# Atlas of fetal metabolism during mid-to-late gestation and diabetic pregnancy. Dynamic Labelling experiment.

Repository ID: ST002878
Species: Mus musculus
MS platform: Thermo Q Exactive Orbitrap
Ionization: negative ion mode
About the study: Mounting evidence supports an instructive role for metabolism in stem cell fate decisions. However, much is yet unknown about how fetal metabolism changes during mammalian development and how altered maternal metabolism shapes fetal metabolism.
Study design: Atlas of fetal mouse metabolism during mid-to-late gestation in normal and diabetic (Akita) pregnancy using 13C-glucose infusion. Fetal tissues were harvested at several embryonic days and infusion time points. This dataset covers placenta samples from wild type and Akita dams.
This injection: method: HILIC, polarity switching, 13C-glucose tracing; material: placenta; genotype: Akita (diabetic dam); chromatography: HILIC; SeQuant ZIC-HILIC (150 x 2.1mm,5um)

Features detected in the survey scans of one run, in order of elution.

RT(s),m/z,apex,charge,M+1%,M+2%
394,296.8223,6.2e4,-,-,-
394,378.7675,6.0e4,-,-,-
394,568.6489,5.9e4,-,-,-
394,343.0797,5.7e4,-,-,-
394,310.7924,5.3e4,-,-,-
394,203.9068,5.2e4,-,-,-
394,161.9511,5.1e4,-,-,-
394,536.7272,4.6e4,-,-,-
394,287.8508,4.4e4,-,-,-
394,652.5920,4.4e4,-,-,-
394,174.9224,4.3e4,-,-,-
394,182.9088,4.1e4,-,-,-
394,256.8686,4.1e4,-,-,-
394,480.7349,3.9e4,-,-,-
394,574.6833,3.9e4,-,-,-
394,188.9013,3.7e4,-,-,-
394,122.9659,3.7e4,-,-,-
394,359.9315,3.3e4,-,-,-
394,263.8707,2.4e4,-,-,-
397,278.8503,1.8e5,-,-,-
397,303.8245,1.5e5,-,-,-
397,74.9663,1.3e5,-,-,-
397,260.8784,1.2e5,-,-,-
397,112.9864,1.2e5,-,-,-
397,219.8807,9.2e4,-,-,-
397,72.9916,8.9e4,-,-,-
397,222.0192,8.2e4,-,-,-
397,270.8474,7.1e4,-,-,-
397,401.7817,4.9e4,-,-,-
397,310.8367,4.8e4,-,-,-
397,266.0095,4.0e4,-,-,-
397,172.9842,3.9e4,-,-,-
397,238.8963,3.9e4,-,-,-
397,317.8212,3.6e4,-,-,-
397,262.8762,3.5e4,-,-,-
397,157.0854,3.1e4,-,-,-
397,195.9403,3.0e4,-,-,-
400,96.9675,1.7e5,-,-,-
400,86.5137,1.7e5,-,-,-
400,241.0103,1.6e5,-,-,-
400,78.9556,1.5e5,-,-,-
400,427.0147,9.3e4,-,-,-
400,78.9551,8.6e4,-,-,-
400,403.5531,6.1e4,-,-,-
400,161.9557,6.0e4,-,-,-
400,471.0672,4.8e4,-,-,-
400,434.7340,4.0e4,-,-,-
400,125.9583,3.8e4,-,-,-
400,458.7535,3.3e4,-,-,-
400,396.1126,3.3e4,-,-,-
400,240.8620,2.8e4,-,-,-
403,306.9127,1.8e5,-,-,-
403,274.1762,6.1e4,-,-,-
403,159.0282,5.5e4,-,-,-
403,134.9684,4.1e4,-,-,-
403,177.0389,3.3e4,-,-,-
407,322.9264,1.9e5,-,-,-
407,224.9670,1.8e5,-,-,-
407,240.9810,1.3e5,-,-,-
407,311.1081,1.2e5,-,-,-
407,458.8398,1.2e5,-,-,-
407,165.9895,1.0e5,-,-,-
407,218.0656,9.9e4,-,-,-
407,282.9727,7.6e4,-,-,-
407,111.0184,7.3e4,-,-,-
407,442.8661,7.3e4,-,-,-
407,568.0341,7.1e4,-,-,-
407,232.0093,4.1e4,-,-,-
410,148.0702,1.8e5,-,-,-
410,329.0856,1.5e5,-,-,-
410,101.0704,1.5e5,-,-,-
410,165.0177,1.4e5,-,-,-
410,255.0376,1.4e5,-,-,-
410,239.0758,1.3e5,-,-,-
410,266.9778,1.3e5,-,-,-
410,756.0205,1.3e5,-,-,-
410,217.0815,1.1e5,-,-,-
410,245.0168,1.1e5,-,-,-
410,320.8210,1.1e5,-,-,-
410,360.9208,1.1e5,-,-,-
410,700.0546,1.0e5,-,-,-
410,333.0581,1.0e5,-,-,-
410,427.1240,9.9e4,-,-,-
410,107.0235,8.6e4,-,-,-
410,280.9935,7.5e4,-,-,-
410,304.8469,7.4e4,-,-,-
410,100.9630,7.1e4,-,-,-
410,292.9935,5.6e4,-,-,-
410,123.9790,4.1e4,-,-,-
410,322.8192,3.6e4,-,-,-
410,328.1335,3.6e4,-,-,-
410,186.1120,2.6e4,-,-,-
413,306.0821,1.6e5,-,-,-
413,186.0392,1.5e5,-,-,-
413,121.0391,1.2e5,-,-,-
413,149.0438,1.0e5,-,-,-
413,152.0006,6.4e4,-,-,-
413,145.0492,5.2e4,-,-,-
413,130.9646,3.8e4,-,-,-
413,217.1179,3.8e4,-,-,-
